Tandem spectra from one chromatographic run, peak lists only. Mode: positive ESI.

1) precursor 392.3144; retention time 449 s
192.1336, 17
220.1645, 15
221.1731, 42
236.1647, 15
250.1802, 28
263.1792, 14
267.1633, 24
285.1762, 15
313.1680, 34
331.1834, 16
374.3079, 19
389.2714, 22
390.2716, 34
392.3130, 100

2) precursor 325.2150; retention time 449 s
82.0236, 7
123.1165, 7
131.0831, 7
147.1130, 8
181.1120, 7
206.1111, 8
208.1304, 7
209.1167, 8
243.8216, 7
267.1589, 17
283.1301, 9
296.8230, 7
323.2560, 81
325.2138, 100

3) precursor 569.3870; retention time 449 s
153.9867, 5
217.1235, 5
228.1307, 5
251.0878, 5
273.1803, 31
321.2397, 19
322.2438, 8
323.2606, 6
341.1797, 100
342.1820, 18
344.1858, 5
499.4320, 5
500.2730, 5
567.3659, 8

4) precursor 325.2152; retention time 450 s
95.0837, 6
107.0536, 7
132.8551, 6
146.0842, 5
198.8672, 6
236.1910, 7
257.1020, 7
277.1807, 8
283.1404, 7
285.2831, 6
322.2388, 9
323.1951, 9
323.2553, 100
325.2137, 95

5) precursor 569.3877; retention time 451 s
193.0443, 4
197.0527, 4
273.1821, 33
319.2235, 7
321.2439, 9
322.2453, 8
323.1997, 11
323.2576, 16
341.1785, 100
342.1845, 31
343.1926, 6
344.1736, 4
359.1841, 6
437.2211, 5

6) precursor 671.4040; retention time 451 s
267.1722, 7
273.1738, 9
307.2549, 8
328.2471, 7
345.2425, 38
346.2439, 11
347.1968, 100
348.1972, 23
349.2028, 8
357.1590, 7
420.2599, 8
445.1439, 7
669.2847, 11
671.3973, 42

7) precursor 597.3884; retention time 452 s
273.1803, 39
274.1817, 7
283.1410, 7
285.1436, 8
317.1803, 15
318.1754, 8
323.1934, 12
345.2389, 100
346.2431, 26
347.1936, 45
348.1943, 7
367.1762, 7
595.2558, 13
597.3855, 20

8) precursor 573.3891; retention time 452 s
267.1624, 12
273.1819, 64
274.1825, 21
285.1750, 16
303.1824, 12
321.2386, 21
323.1952, 100
323.2591, 22
324.2010, 49
341.1792, 16
347.1935, 16
348.2108, 15
495.3702, 22
573.3866, 90

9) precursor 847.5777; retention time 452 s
273.1797, 100
274.1820, 20
323.2059, 21
324.1924, 15
341.1808, 62
343.2175, 18
345.2382, 61
347.1967, 76
348.2029, 15
363.2441, 11
472.3758, 12
523.3662, 56
524.3781, 23
569.3812, 12

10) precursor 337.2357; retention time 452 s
133.0847, 8
135.1190, 7
170.9932, 7
184.9843, 11
189.0286, 7
199.0076, 7
202.8188, 7
221.0831, 7
253.0852, 8
304.2725, 8
334.2310, 7
335.2530, 13
335.2820, 17
337.2365, 100

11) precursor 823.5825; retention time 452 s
273.1809, 86
274.1796, 15
317.1781, 80
318.1829, 13
323.1964, 100
324.2019, 13
325.2166, 13
335.1880, 23
336.1963, 7
345.2378, 12
524.3738, 8
545.3965, 21
595.4075, 16
823.5797, 64

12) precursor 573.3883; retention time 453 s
267.1627, 13
273.1800, 39
274.1843, 10
285.1707, 9
303.1905, 10
321.2431, 7
322.2457, 6
323.1952, 100
324.1965, 24
325.2054, 5
343.2194, 5
347.1930, 6
495.3724, 13
573.3868, 77

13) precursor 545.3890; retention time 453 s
211.2084, 6
223.1474, 5
226.9661, 5
230.1162, 5
273.1808, 12
273.2802, 5
274.1789, 6
317.0667, 5
317.1776, 100
318.1828, 47
323.1965, 6
335.1900, 19
336.1874, 6
347.1574, 5

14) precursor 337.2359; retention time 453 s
125.0921, 7
140.9836, 9
144.9917, 6
148.9996, 6
182.9946, 10
184.0002, 7
209.0073, 7
225.0447, 11
227.0350, 16
233.0108, 7
265.0736, 7
335.1488, 9
335.2563, 20
337.2338, 100

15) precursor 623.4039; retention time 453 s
323.1964, 100
324.1979, 20
342.1831, 3
347.1955, 31
348.1976, 5
395.1840, 3
623.4017, 48

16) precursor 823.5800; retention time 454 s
273.1817, 35
274.1828, 8
317.1779, 100
318.1820, 28
323.1967, 32
324.1957, 13
335.1879, 30
523.3737, 9
545.3889, 13
574.3784, 7
595.4011, 15
596.4109, 12
597.4077, 6
823.5724, 38

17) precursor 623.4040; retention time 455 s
273.1815, 4
321.2382, 5
323.1959, 100
323.2501, 4
324.1988, 22
343.1840, 4
347.1966, 28
348.2028, 6
371.2530, 6
470.2146, 3
623.4028, 65

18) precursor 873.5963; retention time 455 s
188.7793, 6
273.1786, 18
317.1776, 74
323.1967, 100
324.1984, 23
335.1905, 10
347.2444, 8
365.2527, 6
573.3922, 6
574.3763, 8
595.3965, 9
596.4161, 7
798.4579, 6
873.5874, 51

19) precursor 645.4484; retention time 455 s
262.1748, 9
273.1779, 9
323.1947, 100
324.1977, 35
343.2200, 13
344.2224, 9
345.2429, 32
346.2493, 12
347.1911, 7
347.2609, 11
369.2369, 9
371.1664, 7
392.3185, 8
395.2529, 9

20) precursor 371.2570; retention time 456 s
134.1127, 11
169.0164, 15
177.9918, 11
255.2073, 12
277.1825, 16
285.1665, 11
291.1311, 12
323.1908, 16
327.2288, 34
328.2318, 42
329.2361, 23
346.1712, 21
369.2368, 31
371.2569, 100

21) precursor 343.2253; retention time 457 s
116.8666, 1
135.1195, 2
145.1018, 1
173.1293, 2
200.0926, 2
221.1331, 2
228.7925, 2
273.1787, 13
274.1828, 2
312.0735, 1
313.1926, 2
317.3908, 2
327.2343, 1
343.2241, 100

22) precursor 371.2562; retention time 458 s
144.9857, 57
149.1331, 25
187.0089, 37
245.0787, 23
273.1787, 29
287.1355, 26
309.2177, 51
310.2197, 25
327.2260, 34
328.2330, 54
347.1881, 23
369.1888, 41
369.2397, 91
371.2545, 100

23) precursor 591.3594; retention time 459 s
267.1622, 40
273.1777, 100
283.1362, 28
285.1739, 26
301.1465, 28
317.1842, 24
319.1569, 24
343.2206, 41
345.2330, 67
362.2934, 48
371.3020, 64
380.3136, 30
511.3427, 26
591.3528, 73

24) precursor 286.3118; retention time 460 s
88.1002, 11
97.1029, 9
97.1303, 10
144.0561, 9
145.0994, 9
161.1285, 9
172.1225, 10
211.7581, 9
248.2011, 11
257.2431, 12
267.1643, 12
275.2212, 9
284.3389, 8
286.3112, 100

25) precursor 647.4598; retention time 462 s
206.8462, 3
306.0906, 3
323.1963, 53
323.2538, 5
324.2013, 16
345.2382, 7
347.2547, 100
348.2607, 28
349.2637, 4
395.2570, 6
396.2591, 5
417.2391, 5
630.4219, 4
645.4416, 3

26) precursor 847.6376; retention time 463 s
142.9413, 4
161.0974, 4
262.7922, 4
273.1803, 100
274.1806, 24
314.1959, 4
347.2565, 65
348.2555, 17
459.2579, 4
523.3713, 65
524.3722, 33
524.5001, 4
525.3780, 16
847.6439, 5

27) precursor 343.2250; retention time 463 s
90.8678, 15
109.1144, 19
140.1478, 19
149.1041, 18
173.1322, 17
196.1235, 16
244.2105, 16
260.0696, 17
262.2259, 20
273.1766, 38
307.2627, 23
338.1355, 16
341.1601, 36
343.2251, 100

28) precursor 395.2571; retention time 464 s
116.0013, 9
156.0958, 10
189.0669, 10
236.9931, 10
254.0804, 10
267.1548, 14
285.1837, 9
286.1772, 14
303.1866, 20
303.2458, 12
313.1741, 11
331.1784, 16
374.1928, 9
395.2560, 100

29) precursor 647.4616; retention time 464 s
323.1957, 19
324.1974, 4
345.2352, 5
347.2554, 100
348.2582, 18

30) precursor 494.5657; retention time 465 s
106.8458, 9
163.0724, 9
215.0731, 9
257.2023, 12
267.1607, 30
274.1901, 10
285.1775, 35
303.1893, 13
323.1508, 9
362.2924, 33
371.2962, 10
371.9981, 9
492.3157, 10
494.5673, 100

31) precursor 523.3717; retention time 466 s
142.9405, 6
173.1190, 6
221.1393, 6
235.1370, 6
247.1272, 6
273.1799, 100
274.1841, 15
275.1931, 8
299.1934, 7
308.2325, 6
313.2458, 6
373.2463, 6
441.2683, 6
523.3717, 50

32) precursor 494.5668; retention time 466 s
229.2125, 11
267.1638, 17
285.1688, 25
303.1796, 10
304.1745, 10
304.2065, 7
361.7739, 7
362.2867, 25
362.7949, 11
371.2974, 13
371.8023, 10
380.3029, 7
380.8062, 9
494.5650, 100

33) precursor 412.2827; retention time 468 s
141.0715, 7
173.0980, 7
177.0268, 7
190.0971, 7
207.1097, 8
254.9025, 7
264.9905, 9
267.1610, 13
303.1855, 10
347.2532, 100
348.2642, 7
369.2350, 7
409.2287, 8
412.2783, 18

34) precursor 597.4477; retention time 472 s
162.1282, 10
201.1895, 10
216.1278, 10
273.1831, 40
299.1969, 100
300.1961, 13
300.2311, 10
314.8824, 10
318.7685, 10
323.1930, 13
323.2521, 11
341.1789, 16
343.2232, 11
347.2581, 36

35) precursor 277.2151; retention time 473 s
109.0997, 8
123.1187, 8
125.0965, 10
148.8271, 11
151.0619, 18
151.9609, 8
177.1645, 10
179.2208, 10
224.0073, 8
243.2049, 8
261.2296, 8
271.1293, 10
275.1297, 8
277.2137, 100

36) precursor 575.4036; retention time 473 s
277.1975, 3
293.1834, 4
296.2093, 4
299.1946, 100
300.1979, 24
309.1508, 5
312.2026, 5
323.1949, 31
323.2547, 3
324.2027, 10
325.2176, 4
336.2239, 4
531.4341, 5
575.4009, 82

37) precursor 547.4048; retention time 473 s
293.1783, 85
294.1829, 19
299.1851, 10
311.1879, 100
312.1914, 28
315.1718, 8
317.1889, 7
329.1984, 8
381.2400, 17
382.2497, 9
545.2635, 8
545.3478, 7
545.4009, 10
547.4001, 25

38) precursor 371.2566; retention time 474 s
99.0621, 4
107.0955, 5
131.0877, 5
133.0730, 4
161.1286, 5
201.0622, 4
243.2067, 4
293.1712, 6
309.2183, 6
329.8967, 6
354.3096, 5
369.2243, 5
369.2884, 6
371.2548, 100

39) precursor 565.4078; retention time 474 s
158.9733, 7
293.1747, 17
294.1834, 9
307.1295, 7
309.1462, 9
310.1549, 12
311.1950, 17
315.1666, 8
327.1589, 9
499.3063, 11
521.3819, 8
563.2870, 10
563.3928, 11
565.4070, 100

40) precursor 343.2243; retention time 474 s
101.9894, 7
102.0054, 8
203.1929, 6
225.1466, 8
243.0918, 6
253.2528, 6
268.0869, 7
284.1578, 7
286.3074, 6
299.1902, 16
307.2748, 9
308.2679, 7
341.2898, 7
343.2242, 100

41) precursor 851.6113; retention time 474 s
203.0993, 8
299.1954, 100
300.1972, 23
347.2455, 12
437.3079, 9
439.3176, 11
468.2534, 8
575.4043, 16
576.4159, 7
595.3932, 7
697.4406, 7
808.0250, 8
849.4335, 12
851.6047, 88

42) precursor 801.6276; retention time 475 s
293.1787, 70
294.1842, 21
295.1855, 7
311.1894, 69
312.1927, 19
313.1938, 11
323.2038, 6
329.2016, 11
347.2678, 11
387.2574, 6
473.2642, 11
547.4031, 100
548.4020, 25
549.4070, 9

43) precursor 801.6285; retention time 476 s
273.1781, 9
293.1808, 98
294.1803, 30
299.1918, 9
311.1889, 66
312.2041, 11
329.1959, 10
353.2688, 8
471.2518, 15
473.2671, 32
474.2556, 11
547.4042, 100
548.4026, 51
549.4131, 13

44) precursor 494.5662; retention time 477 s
125.0252, 6
165.0912, 8
194.0912, 6
213.0954, 8
237.2208, 11
251.1286, 6
256.1353, 7
265.1460, 6
265.1719, 6
421.3020, 8
449.2977, 7
452.2936, 6
472.9985, 6
494.5626, 100

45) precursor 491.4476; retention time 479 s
110.9327, 83
138.9452, 88
157.0996, 88
199.0751, 72
248.7977, 75
254.1122, 88
256.1499, 92
311.1952, 72
347.3060, 80
459.3221, 83
461.2735, 73
473.4234, 100
489.3158, 78
489.8104, 82

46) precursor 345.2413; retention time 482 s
96.8795, 2
97.0206, 2
98.0190, 2
140.9416, 2
223.1890, 2
231.1166, 2
247.1990, 2
285.1727, 2
290.7785, 2
301.9647, 2
303.8212, 2
327.2724, 2
343.2265, 3
345.2399, 100

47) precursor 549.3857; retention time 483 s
109.1060, 11
163.1154, 11
281.1692, 13
287.1978, 19
293.1793, 38
299.1955, 100
309.1548, 12
316.2292, 11
323.2031, 16
352.3570, 11
370.1305, 11
546.2573, 12
547.4025, 18
549.3784, 20

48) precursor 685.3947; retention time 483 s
229.1210, 7
272.1299, 7
273.1743, 7
281.1800, 7
299.1987, 10
347.2445, 7
353.2505, 7
357.2567, 7
368.0925, 7
406.2750, 6
418.1260, 6
436.2017, 7
563.7974, 7
685.3929, 100

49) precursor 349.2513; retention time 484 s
109.0271, 1
136.9699, 1
167.0434, 2
267.1593, 1
273.1733, 1
275.7436, 1
285.1756, 1
305.2104, 2
305.7150, 1
309.1533, 1
327.1687, 2
346.2332, 2
347.2548, 23
349.2480, 100

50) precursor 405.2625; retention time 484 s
129.0925, 7
164.9252, 7
232.0556, 7
240.1563, 7
255.2333, 7
293.1728, 6
307.2236, 7
317.1893, 7
325.2702, 11
343.1901, 6
349.2575, 11
367.2112, 7
403.2381, 9
405.2616, 100

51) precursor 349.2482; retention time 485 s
137.0654, 1
167.0487, 1
181.0668, 1
272.9186, 1
280.0266, 1
287.7626, 1
311.1500, 1
317.3842, 1
331.2794, 1
346.2347, 1
346.3318, 1
347.1920, 1
347.2561, 19
349.2475, 100

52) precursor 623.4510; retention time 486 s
149.0905, 3
175.1597, 3
228.1308, 3
233.1240, 3
297.1699, 3
299.1954, 5
343.1918, 5
345.2504, 4
347.2585, 3
349.2146, 3
427.2383, 3
593.4309, 8
594.4316, 3
623.4510, 100

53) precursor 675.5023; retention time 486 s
325.2747, 11
343.1935, 7
345.2379, 13
346.2480, 6
347.2551, 19
348.2553, 8
349.2121, 100
349.2430, 96
350.2167, 29
350.2467, 28
351.2216, 6
351.2580, 7
376.3156, 6
672.4044, 6

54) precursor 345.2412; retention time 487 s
48.0704, 2
87.0926, 2
161.1312, 2
197.1840, 2
198.8644, 2
212.7790, 2
260.8631, 2
285.1721, 2
287.2395, 2
307.2549, 2
318.8181, 2
341.1725, 2
343.1930, 10
345.2401, 100

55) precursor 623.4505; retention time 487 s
91.0557, 6
149.0594, 6
228.1310, 5
273.1815, 5
299.1896, 12
300.2104, 6
327.2192, 5
343.2007, 7
345.2451, 6
349.2097, 11
567.4089, 5
593.4360, 6
621.3915, 5
623.4500, 100

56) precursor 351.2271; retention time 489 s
103.0596, 10
116.8754, 10
130.0916, 9
182.0160, 9
215.8120, 12
220.1135, 10
251.9119, 9
267.1617, 19
273.1768, 9
329.8935, 10
337.1079, 9
348.2655, 10
349.2135, 100
349.2444, 59

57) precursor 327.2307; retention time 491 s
145.0640, 14
163.0669, 6
183.1694, 5
205.8254, 5
237.2103, 5
259.1299, 5
266.2065, 5
285.1684, 5
313.3158, 5
320.1909, 5
325.1064, 5
325.2101, 56
325.2665, 27
327.2295, 100

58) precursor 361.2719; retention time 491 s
107.0884, 8
165.0450, 9
170.9964, 9
232.0825, 8
267.2694, 8
281.1964, 8
293.2336, 8
299.1985, 9
317.1816, 9
319.1932, 10
320.2799, 8
337.2085, 8
338.2228, 9
361.2704, 100

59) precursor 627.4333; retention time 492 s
279.1010, 6
299.1899, 8
323.2425, 8
325.2116, 100
326.2133, 14
327.2295, 16
338.2667, 8
344.1952, 9
349.2112, 80
350.2141, 16
397.2471, 6
427.7561, 6
490.7347, 6
627.4307, 47

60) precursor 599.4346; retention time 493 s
231.0635, 5
319.1923, 29
320.1994, 15
321.2101, 3
337.2056, 32
338.2092, 7
355.2052, 3
486.2260, 4
597.3391, 100

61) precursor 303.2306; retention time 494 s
133.0957, 9
147.1167, 15
161.1312, 10
175.1430, 9
177.1302, 9
177.1646, 14
185.1277, 9
205.9914, 9
221.1466, 9
235.1714, 9
259.2357, 22
266.2167, 9
299.8967, 10
303.2302, 100

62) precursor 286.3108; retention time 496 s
67.9728, 11
84.0092, 11
102.0898, 9
133.0316, 9
133.1005, 11
211.2023, 9
225.2194, 12
239.1853, 9
241.8923, 9
243.2335, 14
243.2811, 10
267.1556, 9
267.1946, 11
286.3130, 100

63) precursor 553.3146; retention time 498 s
158.0365, 2
172.0516, 3
187.0414, 2
215.0643, 3
249.1685, 2
267.1681, 3
299.1940, 7
300.2007, 2
303.1286, 2
325.2106, 10
326.2122, 2
431.2668, 2
442.1975, 3
553.3154, 100

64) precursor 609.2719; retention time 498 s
316.9451, 10
321.8750, 9
352.2344, 10
461.2226, 10
463.2683, 9
464.2236, 11
477.2305, 10
515.2392, 10
516.2527, 10
521.2422, 10
531.2413, 11
533.2104, 9
591.2564, 9
609.2696, 100

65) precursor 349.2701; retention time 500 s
115.0794, 9
170.9916, 7
172.1229, 9
267.1596, 18
267.2506, 10
285.1691, 10
291.0980, 8
296.1794, 11
303.1772, 8
309.1909, 9
333.2823, 8
341.1471, 8
347.2581, 37
349.2693, 100

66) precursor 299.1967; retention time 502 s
106.0797, 31
123.1099, 23
159.9711, 22
167.1382, 22
173.0849, 24
194.1079, 26
228.2368, 79
250.0924, 24
257.1987, 22
257.2498, 33
259.1590, 22
281.0698, 22
281.1866, 30
299.1951, 100

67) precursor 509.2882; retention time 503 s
56.9284, 5
97.0637, 5
110.9787, 5
123.1193, 5
207.1756, 5
226.2051, 5
237.2062, 5
263.2374, 10
274.7066, 5
397.1653, 9
440.2653, 5
506.3277, 5
506.5561, 5
509.2875, 100

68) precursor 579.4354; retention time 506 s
301.2111, 100
302.2136, 15
303.2164, 3
325.2120, 16
326.2148, 3
579.4318, 73

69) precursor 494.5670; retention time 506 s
97.0989, 4
109.0913, 4
137.0698, 4
153.1136, 4
267.0707, 4
268.0868, 4
292.2223, 4
315.8043, 4
359.2227, 5
435.3205, 5
437.3099, 4
476.3152, 4
477.3408, 4
494.5645, 100

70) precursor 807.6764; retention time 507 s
144.1182, 9
164.9198, 8
295.1953, 100
296.1945, 12
301.2114, 28
313.2046, 71
314.2122, 15
331.2168, 43
551.4315, 59
552.4297, 34
553.4327, 22
569.4477, 13
570.4495, 10
807.6775, 17

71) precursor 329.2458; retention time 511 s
105.0744, 13
121.1021, 11
179.1915, 7
194.8712, 8
200.8535, 9
212.1494, 8
227.1730, 8
237.1798, 8
265.2465, 10
270.7199, 10
295.1933, 8
327.1193, 10
327.2328, 21
329.2460, 100

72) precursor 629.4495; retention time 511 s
139.9203, 7
188.7905, 8
295.1964, 14
301.2128, 53
305.0469, 7
331.2159, 9
349.2125, 16
351.2284, 100
352.2285, 15
375.2242, 19
376.2361, 8
551.4388, 19
627.4373, 13
629.4472, 43

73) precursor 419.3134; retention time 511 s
135.0826, 9
183.1158, 9
247.1583, 9
257.2465, 10
283.1591, 10
337.1771, 9
350.2074, 10
351.2268, 30
352.2276, 14
360.2006, 10
417.1741, 9
417.2916, 15
417.3269, 9
419.3126, 100

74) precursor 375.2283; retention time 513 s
47.9325, 10
120.0989, 12
198.1802, 9
204.1247, 12
225.1170, 9
295.1935, 16
313.2020, 12
314.2122, 9
325.8393, 10
331.2166, 23
341.7830, 9
372.1512, 10
373.2734, 21
375.2281, 100

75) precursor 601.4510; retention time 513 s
137.1353, 12
217.0768, 11
239.1641, 11
263.9032, 12
301.0558, 12
301.2117, 100
302.2216, 17
313.1990, 10
325.2110, 13
345.2121, 100
346.2150, 46
349.2020, 10
363.2177, 29
523.4135, 16

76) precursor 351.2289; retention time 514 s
107.0475, 8
148.9925, 7
177.2098, 7
180.1121, 8
197.2010, 10
204.1419, 7
235.1061, 7
267.1579, 11
299.2321, 9
332.7701, 9
333.2423, 7
349.2223, 12
349.2752, 31
351.2284, 100

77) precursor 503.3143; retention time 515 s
95.0857, 4
135.0134, 4
213.9012, 4
218.1926, 4
224.1118, 3
226.9512, 4
231.1046, 4
257.0872, 3
302.2139, 4
343.7064, 4
437.1862, 8
501.3243, 5
501.3946, 5
503.3142, 100

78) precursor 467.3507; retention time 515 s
120.8942, 4
204.0110, 5
241.1999, 5
245.0790, 5
266.2070, 4
315.1474, 4
325.2110, 5
326.1592, 6
336.2680, 6
347.2799, 4
424.1176, 4
427.0121, 4
465.2552, 5
467.3496, 100

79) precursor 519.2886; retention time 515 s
133.0962, 7
158.9710, 7
191.0754, 6
209.1225, 6
295.2014, 6
372.7543, 6
410.3289, 6
449.1758, 6
449.2698, 7
451.2456, 7
452.1375, 7
464.2188, 7
517.2988, 16
519.2858, 100

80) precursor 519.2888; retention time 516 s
185.8215, 4
214.9647, 4
279.1611, 4
363.2134, 4
392.8368, 4
399.3167, 5
399.8219, 4
482.3677, 4
488.4715, 4
516.3585, 4
517.2667, 6
517.3181, 6
517.4038, 4
519.2877, 100

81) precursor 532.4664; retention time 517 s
119.0846, 11
273.1777, 42
274.1867, 12
279.2257, 100
293.2099, 13
295.1921, 11
301.2118, 14
302.2179, 20
314.0915, 11
349.1364, 11
404.3408, 17
413.8473, 11
493.3220, 13
515.2511, 30

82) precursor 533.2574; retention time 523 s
279.2268, 11
471.2593, 7
472.2445, 6
477.2632, 9
488.2318, 8
500.2237, 15
501.2250, 10
505.2635, 13
507.2834, 7
515.2446, 77
516.2480, 38
517.2578, 20
518.2303, 7
533.2546, 100

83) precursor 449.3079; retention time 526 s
161.1337, 57
196.0575, 52
210.1454, 58
226.9481, 54
234.0578, 53
277.2194, 61
283.1759, 55
313.2000, 69
319.2625, 54
381.3022, 55
391.8398, 55
397.2755, 58
447.3160, 81
447.3497, 100

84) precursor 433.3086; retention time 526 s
128.0612, 11
130.9989, 10
156.9773, 10
225.1103, 10
239.2319, 10
253.0535, 11
294.2027, 10
311.1790, 10
351.2858, 10
372.1989, 10
430.1740, 12
431.1789, 21
431.2885, 17
433.3058, 100

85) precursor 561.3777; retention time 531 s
105.0676, 8
109.1062, 8
271.2347, 8
283.8632, 8
295.1951, 7
301.2112, 43
302.2158, 21
321.0898, 7
333.1675, 15
417.9474, 8
461.1967, 9
523.3969, 16
559.3666, 14
561.3760, 100

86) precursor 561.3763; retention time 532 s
143.1025, 7
225.1083, 8
301.2072, 55
302.2141, 34
303.2192, 9
307.2630, 7
333.1617, 11
401.6954, 8
495.2080, 7
511.8250, 8
559.1235, 8
559.3672, 11
559.4199, 10
561.3754, 100

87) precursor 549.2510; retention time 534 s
421.2430, 10
448.2291, 13
449.2379, 8
477.2629, 17
478.2680, 12
479.2638, 9
493.2222, 10
503.2406, 30
504.2548, 19
505.2549, 26
506.2623, 9
529.4957, 18
531.2387, 10
549.2502, 100

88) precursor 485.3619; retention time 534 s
133.1053, 6
149.0555, 7
191.1771, 7
202.0654, 7
282.0818, 9
436.4900, 9
442.3474, 7
447.3253, 23
482.3401, 8
482.5604, 10
483.1989, 7
483.2991, 7
483.3497, 14
485.3593, 100

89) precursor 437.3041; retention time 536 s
133.9839, 9
135.0758, 8
172.1254, 9
173.1295, 8
223.1446, 8
224.2012, 9
233.1556, 8
239.0442, 8
267.7712, 10
315.0449, 9
321.1953, 14
369.1932, 9
435.3255, 27
437.3056, 100

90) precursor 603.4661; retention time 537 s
301.2101, 15
319.1026, 12
321.2105, 65
322.2143, 21
327.2258, 37
339.2182, 100
340.2258, 13
357.2377, 13
373.1964, 15
374.2775, 12
533.2584, 31
600.4373, 17
601.3845, 21
601.4006, 22

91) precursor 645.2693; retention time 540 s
147.1179, 9
192.1000, 8
252.0981, 9
291.1552, 9
296.9123, 9
327.1933, 20
344.1933, 14
361.2403, 12
379.2063, 8
401.1882, 9
461.2899, 8
643.3864, 11
643.4315, 8
645.2695, 100

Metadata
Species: Cyanobacteria
MS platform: maXis
Method: maXis instrument
Study: Cyanobacterial collection Plate31
Tags: cyanobacteria
